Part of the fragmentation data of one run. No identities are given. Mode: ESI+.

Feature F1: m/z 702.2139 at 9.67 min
Mass	I(rel)
73.048	123
167.058	102
207.035	85
223.065	425
224.068	75
225.042	219
266.997	149
281.052	220
285.011	303
297.084	124
299.064	422
300.065	106
301.058	81
341.019	217
342.022	78
355.071	999
356.073	379
357.068	217
358.073	64
359.032	270
360.028	182
361.022	100
371.100	330
372.103	93
429.089	259
430.089	149
431.088	60
445.118	70

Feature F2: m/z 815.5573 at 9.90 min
Mass	I(rel)
205.197	40
264.911	54
284.812	52
481.250	39
815.563	999

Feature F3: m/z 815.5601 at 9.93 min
Mass	I(rel)
80.948	38
140.070	37
815.558	999

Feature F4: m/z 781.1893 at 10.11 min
Mass	I(rel)
73.049	17
223.064	53
225.050	17
281.050	42
282.049	22
283.054	27
285.008	24
286.015	29
287.009	44
299.064	80
300.066	23
301.063	34
343.020	30
355.071	177
356.070	98
357.066	152
358.074	46
359.034	42
360.030	49
361.029	33
372.101	24
373.096	64
374.096	19
429.085	17
430.089	49
431.087	38
432.084	26
781.187	999

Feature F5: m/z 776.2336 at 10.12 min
Mass	I(rel)
149.045	100
223.064	333
224.066	94
225.046	96
266.999	82
281.052	204
282.052	57
285.012	175
286.014	53
297.082	73
299.062	396
300.063	98
301.062	77
341.018	141
355.071	999
356.072	386
357.067	194
359.029	242
360.029	91
361.031	110
371.102	330
372.104	137
373.096	76
415.036	65
429.090	222
430.089	118
431.088	69
445.123	110

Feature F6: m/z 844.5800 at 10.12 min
Mass	I(rel)
237.106	58
781.200	52
782.176	64
783.191	84
784.192	52
785.180	49
844.581	999

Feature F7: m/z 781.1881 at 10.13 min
Mass	I(rel)
147.065	23
149.045	32
223.066	49
225.041	21
266.999	40
281.053	41
282.056	28
283.050	40
299.064	87
300.064	42
301.057	56
341.018	26
342.024	47
343.017	33
355.073	105
356.072	112
357.070	144
358.070	30
359.031	42
360.032	56
361.028	46
371.098	28
372.106	28
373.099	22
429.089	28
430.091	23
431.091	35
781.187	999

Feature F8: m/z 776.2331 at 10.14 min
Mass	I(rel)
149.046	96
207.031	53
223.065	367
224.068	77
225.047	72
267.000	103
281.054	207
282.053	90
285.009	236
286.012	68
297.082	76
299.063	419
300.063	106
341.019	243
342.019	54
355.071	999
356.072	374
357.069	190
358.069	80
359.030	342
360.030	101
361.028	63
371.103	364
372.100	110
373.093	112
429.091	223
430.088	155
445.120	104

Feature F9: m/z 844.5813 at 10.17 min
Mass	I(rel)
559.530	61
783.178	51
844.582	999

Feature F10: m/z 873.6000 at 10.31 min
Mass	I(rel)
193.086	50
389.263	84
587.561	93
873.609	999

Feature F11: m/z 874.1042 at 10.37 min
Mass	I(rel)
622.413	44
872.571	44
874.103	999

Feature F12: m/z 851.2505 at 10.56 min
Mass	I(rel)
167.057	48
223.065	172
224.064	56
225.048	65
239.097	43
266.999	65
281.052	110
285.011	154
286.012	45
297.084	91
299.061	259
300.063	44
301.059	48
341.019	152
342.018	45
355.071	999
356.073	268
357.069	219
359.029	249
360.033	83
361.029	70
371.101	269
372.102	130
373.093	68
429.088	213
430.092	94
431.088	63
445.118	68

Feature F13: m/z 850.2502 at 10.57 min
Mass	I(rel)
73.047	44
149.047	59
223.065	253
225.046	67
267.000	88
281.053	133
285.010	187
297.082	71
299.063	239
300.064	58
301.062	56
341.019	169
342.018	74
355.072	999
356.072	333
357.070	176
358.070	45
359.029	324
360.030	88
361.029	43
371.102	297
372.104	144
373.089	55
415.038	52
429.089	160
430.091	98
431.085	50
445.120	108

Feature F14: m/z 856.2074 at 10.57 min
Mass	I(rel)
223.063	118
224.065	57
225.055	60
267.001	82
281.055	107
283.052	57
285.006	86
299.066	148
300.062	90
301.061	78
341.019	55
342.020	87
343.021	55
355.071	303
356.071	247
357.069	426
358.070	154
359.028	130
360.032	88
371.102	100
372.107	72
373.101	98
374.096	66
429.094	58
430.094	60
431.086	161
446.123	66
856.205	999

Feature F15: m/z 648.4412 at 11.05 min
Mass	I(rel)
115.963	59
123.042	63
137.060	35
181.085	46
209.080	37
223.088	37
277.143	38
291.155	39
645.459	33
648.440	999

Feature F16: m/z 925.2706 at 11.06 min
Mass	I(rel)
147.069	69
149.046	75
167.057	57
223.064	146
224.064	54
281.051	157
285.011	151
297.083	70
299.062	227
300.061	51
341.020	158
355.071	999
356.071	300
357.070	215
358.067	47
359.029	291
360.029	93
361.027	72
371.102	412
372.101	107
373.103	101
429.088	279
430.091	132
431.089	62
445.121	161
446.120	81
922.010	208
923.016	54

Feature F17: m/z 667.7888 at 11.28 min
Mass	I(rel)
123.042	48
137.059	25
163.074	24
197.081	34
209.078	39
223.095	24
237.112	36
268.125	23
293.132	20
293.178	23
295.149	30
311.300	25
338.962	23
351.173	43
447.303	20
467.804	22
496.276	23
665.367	37
665.465	27
667.789	999

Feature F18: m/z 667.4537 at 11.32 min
Mass	I(rel)
115.962	24
125.057	34
137.061	26
179.067	25
181.086	29
193.083	30
195.066	26
197.079	43
209.081	28
237.110	47
321.121	28
365.190	26
496.274	46
665.356	39
665.441	28
667.453	999

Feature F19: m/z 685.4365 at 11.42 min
Mass	I(rel)
685.280	8
685.437	999
685.553	5

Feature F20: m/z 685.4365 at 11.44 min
Mass	I(rel)
685.310	9
685.436	999

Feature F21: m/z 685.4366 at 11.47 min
Mass	I(rel)
685.437	999

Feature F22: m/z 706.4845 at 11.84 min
Mass	I(rel)
123.043	71
157.122	24
233.026	26
253.106	32
380.249	29
641.363	31
643.393	29
703.453	30
703.552	31
706.484	999

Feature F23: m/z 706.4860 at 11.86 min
Mass	I(rel)
123.041	116
181.086	30
265.106	33
271.121	34
641.350	33
706.487	999

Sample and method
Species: Acinonyx jubatus
MS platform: maXis
Run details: method: C18 positive ESI maXis; treatment: original diet (Special Beef); material: feces; health: healthy
Data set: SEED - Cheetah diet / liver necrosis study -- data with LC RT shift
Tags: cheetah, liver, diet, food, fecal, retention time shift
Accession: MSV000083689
